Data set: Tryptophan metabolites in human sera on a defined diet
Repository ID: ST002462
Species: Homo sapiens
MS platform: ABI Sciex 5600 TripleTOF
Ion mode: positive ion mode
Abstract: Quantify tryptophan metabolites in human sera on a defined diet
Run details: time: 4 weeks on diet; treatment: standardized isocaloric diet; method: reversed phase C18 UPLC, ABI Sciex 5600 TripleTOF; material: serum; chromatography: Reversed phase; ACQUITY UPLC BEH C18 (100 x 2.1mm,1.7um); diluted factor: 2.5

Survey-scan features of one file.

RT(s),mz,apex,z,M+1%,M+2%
515,235.123,1.4e2,-,-,-
515,170.113,3.8e1,-,-,-
518,313.197,6.1e2,-,-,-
518,302.106,2.3e2,-,-,-
518,234.117,1.2e2,-,-,-
520,355.301,8.2e2,-,-,-
520,266.157,5.7e2,2,30,-
520,304.112,2.6e2,-,-,-
520,306.107,1.7e2,-,-,-
520,360.142,1.3e2,-,-,-
522,212.187,7.0e2,-,-,-
522,181.140,2.6e2,-,-,-
522,195.157,2.3e2,-,-,-
522,98.111,1.3e2,-,-,-
522,138.994,7.7e1,-,-,-
522,68.998,6.8e1,-,-,-
524,127.122,6.8e2,-,-,-
524,121.111,6.2e2,-,-,-
524,195.120,3.4e2,-,-,-
524,155.122,3.2e2,-,-,-
524,56.052,2.8e2,-,-,-
524,167.122,2.2e2,-,-,-
524,149.109,1.9e2,-,-,-
524,375.278,1.8e2,-,-,-
524,93.076,1.3e2,-,-,-
524,99.052,7.6e1,-,-,-
524,186.168,5.4e1,-,-,-
527,298.103,7.3e2,-,-,-
527,153.105,6.4e2,1,18,-
527,295.184,6.3e2,-,-,-
527,107.094,6.0e2,-,-,-
527,376.162,6.0e2,-,-,-
527,273.200,5.6e2,-,-,-
527,193.141,5.3e2,-,-,-
527,237.135,4.4e2,-,-,-
527,143.119,3.7e2,-,-,-
527,236.191,3.2e2,-,-,-
527,293.168,2.8e2,-,-,-
527,307.103,2.2e2,-,-,-
527,287.140,2.2e2,-,-,-
527,255.187,2.0e2,-,-,-
527,244.064,1.9e2,-,-,-
527,392.333,1.9e2,-,-,-
527,207.159,1.7e2,-,-,-
527,263.155,1.6e2,-,-,-
527,227.153,1.5e2,-,-,-
527,353.296,1.0e2,-,-,-
527,158.134,9.7e1,-,-,-
527,228.221,8.2e1,-,-,-
527,241.171,6.4e1,-,-,-
527,77.044,6.4e1,-,-,-
529,279.190,1.2e2,-,-,-
529,311.184,1.2e2,-,-,-
529,239.263,1.0e2,-,-,-
529,129.064,8.3e1,-,-,-
529,83.055,6.1e1,-,-,-
529,139.088,3.8e1,-,-,-
531,170.136,1.1e2,-,-,-
534,209.136,5.7e2,-,-,-
534,315.212,3.0e2,-,-,-
534,169.139,2.2e2,-,-,-
534,133.113,1.6e2,-,-,-
534,113.115,5.3e1,-,-,-
536,145.943,7.0e2,-,-,-
536,115.973,6.9e2,-,-,-
536,419.311,6.2e2,-,-,-
536,391.331,5.6e2,-,-,-
536,126.971,5.3e2,-,-,-
536,186.976,5.0e2,-,-,-
536,194.135,4.3e2,-,-,-
536,355.299,4.0e2,-,-,-
536,253.170,4.0e2,-,-,-
536,179.126,3.9e2,-,-,-
536,235.193,3.7e2,-,-,-
536,172.151,3.5e2,-,-,-
536,169.104,3.5e2,-,-,-
536,140.106,3.4e2,-,-,-
536,397.327,3.4e2,-,-,-
536,159.979,3.1e2,-,-,-
536,124.097,3.1e2,-,-,-
536,136.124,3.0e2,-,-,-
536,166.102,3.0e2,-,-,-
536,97.973,2.9e2,-,-,-
536,118.133,2.9e2,-,-,-
536,279.125,2.8e2,-,-,-
536,94.973,2.7e2,-,-,-
536,219.199,2.6e2,-,-,-
536,203.072,2.6e2,-,-,-
536,141.003,2.5e2,-,-,-
536,221.177,2.5e2,-,-,-
536,197.137,2.5e2,-,-,-
536,125.998,2.3e2,-,-,-
536,200.093,2.0e2,-,-,-
536,199.117,2.0e2,-,-,-
536,155.016,2.0e2,-,-,-
536,172.996,1.9e2,-,-,-
536,110.070,1.9e2,-,-,-
536,135.057,1.9e2,-,-,-
536,151.089,1.9e2,-,-,-
536,142.980,1.8e2,-,-,-
